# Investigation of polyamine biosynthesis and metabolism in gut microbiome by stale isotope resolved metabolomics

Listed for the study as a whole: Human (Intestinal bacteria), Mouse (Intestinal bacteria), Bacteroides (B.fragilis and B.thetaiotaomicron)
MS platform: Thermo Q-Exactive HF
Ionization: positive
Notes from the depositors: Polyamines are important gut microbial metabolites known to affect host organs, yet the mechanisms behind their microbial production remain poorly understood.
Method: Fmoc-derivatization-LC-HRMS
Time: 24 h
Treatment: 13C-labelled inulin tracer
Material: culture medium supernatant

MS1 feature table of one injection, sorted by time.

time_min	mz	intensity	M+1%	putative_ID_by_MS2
3.45	300.217	4.9e6	19
3.51	181.097	2.0e7	9
3.51	229.100	3.1e7	10
3.57	185.128	1.5e7	9
3.61	107.049	1.2e7	-
3.63	104.050	4.0e6	-
3.63	296.188	3.8e6	-
3.66	104.050	3.9e6	-
3.67	294.173	3.0e7	0
3.67	293.169	8.6e6	-
3.75	104.050	4.4e6	-
3.75	416.227	3.2e6	23	C20H34NO8+
3.79	277.154	5.7e6	17	Cyclo(Tyr-Leu), C15H20N2O3 [M+H]+
3.79	104.050	4.5e6	-
3.80	107.049	1.2e7	8
3.80	219.113	4.2e6	13	C12H15N2O2+
3.83	262.092	4.2e6	12	C10H16NO7+
3.84	307.150	3.6e6	12
3.86	104.050	4.3e6	-
3.91	292.157	5.8e6	-
3.97	104.050	4.2e6	-
3.98	101.060	5.5e6	-
4.05	130.159	6.0e7	-	C8H20N+
4.06	287.113	3.2e6	22
4.07	148.039	3.2e6	7
4.09	211.144	1.4e8	12
4.11	101.060	5.6e6	-
4.11	104.050	4.9e6	-
4.11	89.060	3.1e6	-
4.22	101.060	5.2e6	-
4.22	104.050	4.2e6	-
4.22	198.128	5.7e6	15	C14H16N+
4.23	107.049	1.2e7	8
4.27	131.162	5.7e6	-
4.28	242.154	3.8e7	17	C16H20NO+
4.28	217.190	5.5e6	-
4.29	246.188	9.3e6	-
4.29	264.199	8.7e6	-
4.29	327.267	4.4e6	3
4.30	211.144	5.2e7	12
4.30	104.050	4.0e6	-
4.31	120.039	3.2e6	3
4.32	104.050	4.1e6	-
4.32	101.060	5.5e6	-
4.38	245.128	2.7e8	15
4.41	134.055	4.1e6	-
4.41	240.063	3.8e6	24
4.42	134.060	2.3e7	9
4.43	430.243	7.2e6	21
4.44	104.050	4.0e6	-
4.44	407.192	3.2e6	19
4.44	390.165	8.7e6	21	C19H24N3O6+
4.45	435.223	7.0e6	22
4.48	104.050	3.2e6	-
4.51	104.050	4.1e6	-
4.51	284.139	7.3e6	17	cyclo(L-Trp-L-Pro), C16H17N3O2 [M+H]+
4.58	104.050	3.4e6	-
4.59	390.165	4.6e6	20	C19H24N3O6+
4.59	435.223	4.5e6	-
4.62	101.060	5.5e6	-
4.62	104.050	3.9e6	-
4.63	245.128	1.3e8	15
4.67	104.050	3.4e6	-
4.72	258.019	6.7e6	5
4.73	256.013	4.4e6	18
4.75	107.049	1.2e7	8
4.75	101.060	5.7e6	-
4.75	104.050	4.2e6	-
4.77	104.050	3.6e6	-
4.82	284.139	8.0e6	17	cyclo(L-Trp-L-Pro), C16H17N3O2 [M+H]+
4.82	213.160	4.7e6	12
4.90	135.080	5.2e6	10
4.90	299.149	4.8e6	18
4.90	165.076	3.7e6	7	C6H13O5+
4.90	104.050	4.1e6	-
4.90	344.206	4.1e6	18
4.98	341.210	3.1e6	-
5.00	101.060	5.3e6	-
5.00	104.050	3.8e6	-
5.04	322.168	3.9e6	-
5.05	107.049	1.1e7	-
5.07	107.049	1.1e7	-
5.12	214.050	4.5e7	-
5.14	215.053	5.9e6	4
5.14	101.060	5.0e6	-
5.14	146.060	5.6e6	11	C9H8NO+
5.14	247.144	3.3e6	15
5.16	89.060	3.1e6	-
5.16	107.049	1.2e7	8
5.16	104.050	3.9e6	-
5.20	99.081	7.3e6	-
5.23	107.049	1.2e7	-
5.26	107.049	1.1e7	-
5.26	595.349	4.3e6	35
5.28	272.035	5.7e6	24
5.29	101.060	4.9e6	-
5.30	107.049	1.1e7	-
5.34	107.049	1.1e7	-
5.38	107.049	1.1e7	-
5.40	91.055	5.9e6	9
